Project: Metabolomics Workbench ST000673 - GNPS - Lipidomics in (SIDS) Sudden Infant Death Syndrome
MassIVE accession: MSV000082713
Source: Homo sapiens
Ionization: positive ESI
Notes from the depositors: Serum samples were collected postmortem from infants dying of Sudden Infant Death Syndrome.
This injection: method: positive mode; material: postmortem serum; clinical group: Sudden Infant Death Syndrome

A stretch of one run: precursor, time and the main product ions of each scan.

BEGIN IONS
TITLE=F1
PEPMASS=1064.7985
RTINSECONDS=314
514.4614 5
638.4558 12
639.4581 5
697.5228 100
698.5300 97
699.5286 7
1034.7878 10
END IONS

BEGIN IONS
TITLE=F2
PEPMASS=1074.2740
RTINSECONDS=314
514.4642 5
515.4567 3
638.4531 19
639.4529 2
697.5232 78
698.5269 19
699.5242 4
776.4902 8
1013.7430 5
1042.7736 2
1043.2773 38
1043.7726 9
1074.2706 100
END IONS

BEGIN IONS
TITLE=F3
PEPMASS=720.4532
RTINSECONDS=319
184.0732 11
616.1743 5
621.3459 100
720.4441 60
END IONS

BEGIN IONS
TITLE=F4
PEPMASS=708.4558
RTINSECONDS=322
88.1130 31
184.0732 4
259.2093 4
475.4740 4
494.4837 6
495.4951 7
500.4831 9
501.4852 7
519.4973 5
524.5026 9
525.5059 54
593.5208 15
609.4627 4
621.3458 27
648.4971 7
649.4976 100
650.4930 8
691.5032 6
END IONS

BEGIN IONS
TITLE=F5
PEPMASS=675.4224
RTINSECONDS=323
184.0737 100
675.4228 32
END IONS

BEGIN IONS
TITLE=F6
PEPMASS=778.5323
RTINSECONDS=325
184.0729 15
281.0501 3
343.0172 2
355.0697 4
356.0692 3
357.0692 5
371.0984 5
372.1041 4
373.0973 4
431.0885 3
445.1194 2
446.1177 2
447.1157 4
505.1064 3
616.1749 3
734.4587 2
743.1897 5
778.5356 100
END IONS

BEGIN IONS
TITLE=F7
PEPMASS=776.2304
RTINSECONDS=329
184.0740 19
223.0635 4
266.9968 4
281.0522 13
297.0829 5
341.0196 14
355.0708 35
371.1029 35
429.0862 13
445.1216 20
503.1079 13
519.1389 7
593.4532 9
616.1862 6
617.1797 24
717.4464 5
741.1954 13
776.2337 100
END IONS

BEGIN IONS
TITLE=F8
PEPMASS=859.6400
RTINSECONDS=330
413.2672 100
469.3234 3
469.3621 13
797.4670 4
799.5244 4
801.5352 4
END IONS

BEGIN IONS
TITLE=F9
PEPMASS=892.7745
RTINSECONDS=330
165.0910 11
328.2948 3
429.3719 18
446.3970 4
613.5202 17
614.5226 30
615.5253 100
875.5565 22
892.7682 8
END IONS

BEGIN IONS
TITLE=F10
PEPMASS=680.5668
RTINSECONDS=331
59.0639 3
184.0736 66
185.0761 21
186.0780 18
187.0861 2
551.3344 2
607.3927 5
607.4089 3
621.3148 3
663.3365 3
663.4537 11
680.5722 100
END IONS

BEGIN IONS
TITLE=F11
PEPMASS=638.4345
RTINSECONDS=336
88.1137 26
223.0567 2
271.2042 2
279.1122 2
335.1718 3
453.1189 5
509.1810 12
565.2509 13
621.3098 64
638.4330 100
END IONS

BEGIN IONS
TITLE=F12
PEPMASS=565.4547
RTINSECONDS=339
59.0641 19
177.0928 5
429.3614 5
429.3786 15
487.4361 3
489.3970 55
505.4433 5
529.4721 2
548.3326 4
565.4588 100
END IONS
